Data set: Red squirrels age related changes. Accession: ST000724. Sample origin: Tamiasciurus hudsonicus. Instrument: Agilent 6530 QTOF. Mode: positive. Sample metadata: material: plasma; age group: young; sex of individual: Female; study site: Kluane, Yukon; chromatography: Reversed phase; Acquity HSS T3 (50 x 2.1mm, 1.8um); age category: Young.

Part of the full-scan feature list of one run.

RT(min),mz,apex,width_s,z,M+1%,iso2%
13.78,584.355,4.1e3,12,1,27,-
13.78,211.131,3.9e3,7,-,-,-
13.78,332.189,3.8e3,5,-,-,-
13.79,400.538,4.2e3,13,3,46,-
13.81,411.200,6.6e3,9,1,24,-
13.83,564.820,4.6e3,8,2,62,-
13.83,568.316,3.2e3,4,-,-,-
13.87,126.977,7.6e3,178,-,-,-
13.87,459.240,3.5e3,6,1,28,-
13.87,377.197,3.1e3,12,-,-,-
13.88,477.248,3.7e3,6,1,39,-
13.88,517.241,3.7e3,5,1,37,-
13.88,283.206,3.7e3,4,1,26,-
13.92,203.128,1.4e4,5,1,14,-
13.92,409.185,7.4e3,6,1,28,-
13.92,193.158,4.3e3,6,-,-,-
13.93,590.336,5.6e3,16,-,-,-
13.94,139.966,3.3e3,237,-,-,-
13.96,472.256,1.1e4,4,2,44,-
13.96,469.779,9.7e3,4,2,42,-
13.96,450.274,6.4e3,4,2,39,-
13.96,640.304,3.3e3,16,-,-,-
13.96,458.789,3.3e3,4,-,-,-
13.97,415.213,9.1e3,16,1,13,-
14.00,597.854,4.2e3,14,2,63,-
14.01,600.334,7.7e3,14,2,65,-
14.01,461.254,6.7e3,4,1,30,-
14.01,606.368,6.6e3,14,2,67,-
14.01,415.548,5.9e3,14,-,-,-
14.01,413.553,5.1e3,13,3,73,-
14.01,608.317,4.3e3,14,-,-,-
14.01,285.222,3.5e3,5,-,-,-
14.01,553.237,3.3e3,5,1,37,-
14.02,537.267,1.3e4,5,1,32,9
14.02,479.264,1.2e4,5,1,34,10
14.02,413.208,5.0e3,12,-,-,-
14.02,265.087,3.6e3,6,-,-,-
14.03,589.836,1.2e4,13,-,-,-
14.03,303.230,3.8e3,6,1,28,-
14.04,747.407,1.3e4,4,1,44,-
